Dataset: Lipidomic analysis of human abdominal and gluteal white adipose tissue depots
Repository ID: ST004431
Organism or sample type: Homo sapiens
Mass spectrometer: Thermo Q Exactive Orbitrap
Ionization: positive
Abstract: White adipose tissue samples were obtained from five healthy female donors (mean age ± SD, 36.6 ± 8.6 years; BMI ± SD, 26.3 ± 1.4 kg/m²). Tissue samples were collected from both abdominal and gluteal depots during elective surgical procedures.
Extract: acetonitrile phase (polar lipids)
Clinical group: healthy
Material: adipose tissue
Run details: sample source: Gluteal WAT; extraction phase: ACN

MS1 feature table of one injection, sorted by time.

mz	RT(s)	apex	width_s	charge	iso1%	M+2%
757.6333	1097	9.3e4	45	-	-	-
454.8666	1097	4.7e4	32	-	-	-
778.6936	1099	1.3e5	37	1	48	-
783.6497	1099	1.1e5	40	1	57	-
578.3753	1099	6.2e4	21	-	-	-
809.6656	1102	7.5e4	32	-	-	-
445.6373	1102	5.7e4	43	-	-	-
659.5158	1102	4.7e4	29	-	-	-
402.3586	1102	4.6e4	67	-	-	-
481.2852	1102	4.2e4	21	-	-	-
804.7102	1105	6.5e4	32	-	-	-
429.8444	1105	5.4e4	19	-	-	-
427.2464	1105	5.2e4	45	-	-	-
862.7514	1107	4.7e4	43	-	-	-
478.1794	1107	4.6e4	37	-	-	-
814.6422	1110	7.1e4	24	-	-	-
762.8214	1110	6.6e4	154	-	-	-
356.3895	1110	6.3e4	27	-	-	-
699.7978	1110	5.1e4	53	-	-	-
601.4723	1110	5.1e4	45	-	-	-
446.3487	1110	5.0e4	27	-	-	-
282.2798	1110	4.8e4	13	-	-	-
896.7989	1113	5.9e4	104	-	-	-
255.9787	1113	5.0e4	67	-	-	-
771.6488	1115	5.3e5	24	1	54	-
865.6699	1115	1.4e5	32	1	83	-
787.6233	1115	8.3e4	16	-	-	-
880.7615	1115	5.5e4	80	-	-	-
795.7253	1115	5.4e4	19	-	-	-
432.9193	1115	4.8e4	37	-	-	-
839.6539	1118	1.9e5	24	1	55	-
813.6398	1118	1.2e5	30	-	-	-
845.8004	1118	4.8e4	48	-	-	-
927.7290	1121	5.5e4	27	-	-	-
825.7745	1124	5.3e4	48	-	-	-
923.7738	1124	5.2e4	27	-	-	-
363.1725	1124	5.2e4	16	-	-	-
294.2412	1124	4.8e4	43	-	-	-
875.7119	1126	5.1e5	21	1	64	19
740.6777	1126	3.2e5	16	1	50	-
745.6331	1126	2.6e5	16	1	50	-
891.6859	1126	1.2e5	19	1	52	-
415.1068	1126	5.1e4	59	-	-	-
255.1962	1126	4.9e4	29	-	-	-
761.2223	1129	5.3e4	27	-	-	-
635.8810	1129	4.9e4	56	-	-	-
341.2329	1134	4.9e4	69	-	-	-
896.7704	1137	5.1e5	21	1	64	-
901.7275	1137	4.1e5	21	1	65	21
917.7013	1137	1.0e5	19	-	-	-
478.1795	1137	5.3e4	13	-	-	-
328.2570	1137	4.6e4	32	-	-	-
899.7124	1139	1.1e5	13	-	-	-
894.7560	1139	1.1e5	16	-	-	-
946.7876	1139	7.7e4	11	-	-	-
659.4837	1139	5.4e4	58	-	-	-
270.3161	1139	4.8e4	16	-	-	-
301.2937	1139	4.7e4	21	-	-	-
409.2726	1139	4.4e4	24	-	-	-
759.6488	1142	1.7e5	18	-	-	-
754.6935	1142	1.6e5	18	1	55	-
479.1076	1142	6.3e4	195	-	-	-
337.2166	1142	5.1e4	34	-	-	-
846.2944	1142	4.6e4	32	-	-	-
360.1509	1145	4.3e4	18	-	-	-
920.7726	1147	1.4e5	16	1	65	-
925.7280	1147	1.3e5	16	-	-	-
335.2211	1147	4.8e4	18	-	-	-
1142.3713	1150	3.1e5	13	1	111	-
833.7444	1150	9.0e4	34	-	-	-
427.2464	1150	5.1e4	58	-	-	-
575.1266	1150	4.8e4	21	-	-	-
461.3285	1153	6.1e4	34	-	-	-
453.1671	1153	5.9e4	50	-	-	-
880.7615	1153	5.7e4	18	-	-	-
307.1905	1153	5.6e4	32	-	-	-
457.2753	1153	5.4e4	154	-	-	-
400.8286	1153	5.3e4	37	-	-	-
746.5655	1153	4.9e4	34	-	-	-
837.6953	1155	1.2e5	48	1	61	-
356.3894	1155	4.2e4	24	-	-	-
832.7408	1158	1.4e5	50	-	-	-
812.6843	1158	1.4e5	40	-	-	-
760.6522	1158	8.3e4	29	-	-	-
858.7569	1158	8.3e4	32	-	-	-
470.3337	1158	5.7e4	117	-	-	-
773.5481	1158	5.2e4	18	-	-	-
672.5278	1158	5.1e4	26	-	-	-
688.5228	1161	5.4e4	16	-	-	-
421.8896	1161	5.0e4	29	-	-	-
780.7092	1163	2.8e5	40	1	54	-
785.6647	1163	2.3e5	40	1	55	-
426.2192	1163	5.0e4	48	-	-	-
251.1637	1163	4.8e4	40	-	-	-
845.8014	1163	4.5e4	21	-	-	-
319.2251	1163	4.4e4	34	-	-	-
806.7250	1166	2.7e5	42	1	57	-
811.6808	1166	2.5e5	40	-	-	-
396.9077	1166	5.6e4	56	-	-	-
255.9786	1166	4.7e4	37	-	-	-
